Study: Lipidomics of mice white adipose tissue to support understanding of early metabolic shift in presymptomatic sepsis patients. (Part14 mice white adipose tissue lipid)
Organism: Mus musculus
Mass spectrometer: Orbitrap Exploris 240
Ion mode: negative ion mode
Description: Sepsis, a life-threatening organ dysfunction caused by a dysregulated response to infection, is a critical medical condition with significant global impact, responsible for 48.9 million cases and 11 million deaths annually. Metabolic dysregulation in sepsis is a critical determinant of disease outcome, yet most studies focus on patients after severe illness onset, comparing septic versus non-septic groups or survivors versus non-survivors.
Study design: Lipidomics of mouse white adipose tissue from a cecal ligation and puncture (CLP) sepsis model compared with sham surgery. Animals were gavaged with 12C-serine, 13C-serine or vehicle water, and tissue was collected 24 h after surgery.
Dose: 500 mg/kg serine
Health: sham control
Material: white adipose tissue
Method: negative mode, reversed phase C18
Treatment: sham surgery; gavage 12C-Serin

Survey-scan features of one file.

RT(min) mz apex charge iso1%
13.63 995.078 1.4e6 1 91
13.63 1328.194 1.4e6 - -
13.63 938.109 9.4e5 - -
13.63 803.196 9.4e5 - -
13.63 315.058 8.7e5 - -
13.63 849.110 8.6e5 1 84
13.63 227.495 8.3e5 - -
13.63 293.327 8.2e5 - -
13.63 953.128 6.8e5 - -
13.64 1254.146 2.5e6 1 110
13.64 1133.134 1.6e6 1 60
13.64 1132.134 1.2e6 - -
13.64 1274.204 1.2e6 - -
13.65 1253.148 1.5e6 - -
13.65 833.188 1.4e6 1 59
13.65 1010.132 1.3e6 1 91
13.65 1131.133 9.9e5 - -
13.65 925.662 7.5e5 - -
13.65 789.144 6.7e5 - -
13.66 861.183 2.5e6 - -
13.66 862.184 2.2e6 1 72
13.66 937.110 1.5e6 - -
13.66 1257.146 1.2e6 1 70
13.66 890.198 1.0e6 - -
13.66 790.143 5.8e5 - -
13.67 1101.187 2.8e6 1 58
13.67 1264.176 2.0e6 - -
13.67 935.112 1.8e6 - -
13.67 639.127 1.2e6 - -
13.67 1009.131 1.2e6 - -
13.67 1272.207 1.1e6 1 95
13.67 889.196 1.0e6 - -
13.67 1183.197 9.1e5 1 70
13.67 859.203 8.5e5 - -
13.67 1206.276 3.3e5 - -
13.67 462.116 2.8e5 - -
13.69 1151.188 2.5e6 1 105
13.69 1276.207 6.2e5 - -
13.69 899.646 4.8e5 - -
13.69 939.104 4.2e5 - -
13.70 1165.214 1.3e6 - -
13.70 1290.176 1.1e6 1 78
13.70 1213.155 7.7e5 1 95
13.70 1130.263 5.1e5 1 84
13.70 1211.152 5.1e5 - -
13.70 1415.158 5.0e5 1 108
13.70 1129.259 4.4e5 - -
13.70 1293.168 3.9e5 1 75
13.70 958.229 3.3e5 - -
13.70 1413.159 3.3e5 - -
13.70 1080.188 2.8e5 - -
13.71 1227.217 4.7e5 1 92
13.72 1262.180 1.5e6 1 101
13.72 1325.105 8.4e5 - -
13.72 1323.106 7.6e5 - -
13.72 1241.164 2.7e5 1 88
13.73 1292.175 7.8e5 - -
13.73 1380.221 5.6e5 1 110
13.73 1212.155 4.6e5 - -
13.73 1146.186 3.9e5 1 72
13.73 1226.185 2.7e5 - -
13.74 1289.173 9.3e5 - -
13.74 235.926 5.5e5 - -
13.74 1304.207 4.1e5 - -
13.74 683.527 3.6e5 - -
13.74 1385.165 3.4e5 - -
13.74 1441.188 3.2e5 - -
13.75 1205.060 1.4e6 1 103
13.75 1253.064 9.6e5 1 62
13.75 1251.065 7.9e5 1 95
13.75 1076.117 6.3e5 1 73
13.75 1084.148 6.3e5 - -
13.75 1066.223 5.9e5 1 70
13.75 1373.146 3.4e5 - -
13.76 1296.111 1.1e6 1 108
13.76 1371.147 8.1e5 - -
13.76 1295.111 6.8e5 - -
13.76 1065.223 4.8e5 - -
13.77 1339.067 8.4e5 1 70
13.77 1085.217 8.4e5 1 103
13.77 1337.067 5.3e5 - -
13.77 1379.220 5.1e5 - -
13.77 1323.307 4.1e5 1 96
13.77 964.211 2.9e5 - -
13.77 1166.206 2.8e5 - -
13.78 969.227 2.5e6 1 82
13.78 1050.150 9.1e5 1 85
13.78 1040.124 8.7e5 1 93
13.78 1181.206 8.5e5 1 61
13.78 1325.305 5.5e5 1 65
13.78 1032.091 4.0e5 - -
13.78 1174.203 3.2e5 - -
13.78 1250.111 3.0e5 - -
13.78 1383.084 2.9e5 1 96
13.79 968.227 2.6e6 - -
13.79 521.082 1.9e6 1 42
13.79 1031.157 1.6e6 - -
13.79 861.183 1.4e6 - -
13.79 661.109 1.0e6 1 57
13.79 1026.247 5.6e5 - -
13.79 1204.098 2.8e5 - -
13.80 862.184 1.3e6 1 61
13.80 1156.185 1.2e6 - -
13.80 1191.097 9.9e5 1 107
13.80 1338.068 6.8e5 - -
13.80 977.231 5.8e5 1 98
13.81 879.125 9.7e5 1 61
13.81 1329.194 8.9e5 - -
13.81 1204.281 7.2e5 1 111
13.81 1351.125 3.7e5 - -
13.83 1039.215 2.5e6 1 103
13.83 1323.106 9.0e5 - -
13.83 1076.189 4.9e5 1 107
13.83 1174.110 3.8e5 1 94
13.83 787.074 3.5e5 1 80
13.83 1440.191 3.1e5 - -
13.84 1324.109 1.2e6 1 106
13.84 1070.279 6.7e5 1 67
13.84 1442.189 3.8e5 - -
13.84 1024.184 2.7e5 - -
13.85 1069.279 5.8e5 - -
13.85 851.110 3.6e5 - -
13.85 1379.110 3.3e5 1 113
13.85 1352.121 3.1e5 1 95
13.86 1091.221 3.1e6 1 109
13.86 1145.092 3.0e6 1 104
13.86 1101.256 2.7e6 1 102
13.86 1060.243 2.7e6 1 48
13.86 1169.237 2.5e6 - -
13.86 567.088 2.5e6 1 47
13.86 1171.237 2.4e6 - -
13.86 461.116 2.2e6 1 45
13.86 1010.130 1.0e6 1 101
13.86 1009.130 9.8e5 - -
13.86 1144.133 7.9e5 - -
13.86 638.573 7.4e5 1 44
13.86 1390.002 7.2e5 1 88
13.86 1125.214 3.8e5 - -
13.86 1398.032 3.5e5 1 112
13.86 1388.002 3.4e5 1 138
13.86 1083.241 3.3e5 - -
13.86 1114.227 2.9e5 - -
13.87 803.105 1.8e6 1 62
13.87 507.121 1.0e6 - -
13.87 893.155 1.0e6 - -
13.87 894.156 9.3e5 1 90
13.87 249.978 5.8e5 - -
13.87 1173.227 4.8e5 - -
13.87 1402.032 4.4e5 1 65
13.88 1247.218 2.1e6 1 115
13.88 1156.170 7.7e5 - -
13.88 1471.344 4.3e5 1 137
13.88 1382.217 4.3e5 - -
13.88 1413.163 4.2e5 - -
13.88 1224.125 3.7e5 - -
13.88 1417.159 3.4e5 - -
13.88 1185.325 3.1e5 1 106
13.89 206.973 7.1e5 - -
13.89 1279.298 6.8e5 1 77
13.89 1303.208 6.7e5 - -
13.89 1474.124 4.3e5 1 116
13.89 1489.084 2.8e5 - -
13.90 1263.138 2.2e6 1 113
13.90 1214.135 6.8e5 1 91
13.90 1414.164 6.2e5 1 87
13.90 1356.188 4.3e5 - -
13.90 1305.206 3.8e5 1 88
13.91 1428.118 1.2e6 - -
13.91 1354.198 6.2e5 - -
13.91 1283.092 5.7e5 - -
13.91 1313.180 4.6e5 - -
13.91 1130.263 2.8e5 - -
13.92 690.604 2.6e6 1 57
13.92 1327.188 2.2e6 - -
13.92 1430.118 1.5e6 1 65
13.92 1337.195 1.2e6 1 126
13.93 1329.172 2.4e6 - -
13.93 203.074 1.1e6 - -
13.93 1347.227 1.0e6 - -
13.93 664.589 9.8e5 1 60
13.95 1248.500 2.5e6 - -
13.95 299.044 2.2e6 - -
13.95 1013.198 2.1e6 1 58
13.95 894.156 1.5e6 1 55
13.95 312.083 8.1e5 - -
13.95 654.087 7.8e5 - -
13.95 248.961 7.8e5 - -
13.95 653.088 7.5e5 - -
13.95 311.832 7.5e5 - -
13.95 201.071 7.2e5 - -
13.95 312.332 7.1e5 - -
13.95 325.184 5.7e5 - -
13.95 316.948 4.6e5 - -
13.96 1273.306 1.9e6 1 102
13.96 878.214 1.4e6 1 53
13.96 877.212 1.2e6 - -
13.96 227.495 8.6e5 - -
13.96 1103.187 8.5e5 - -
13.96 1281.294 8.0e5 - -
13.96 1302.228 7.8e5 1 108
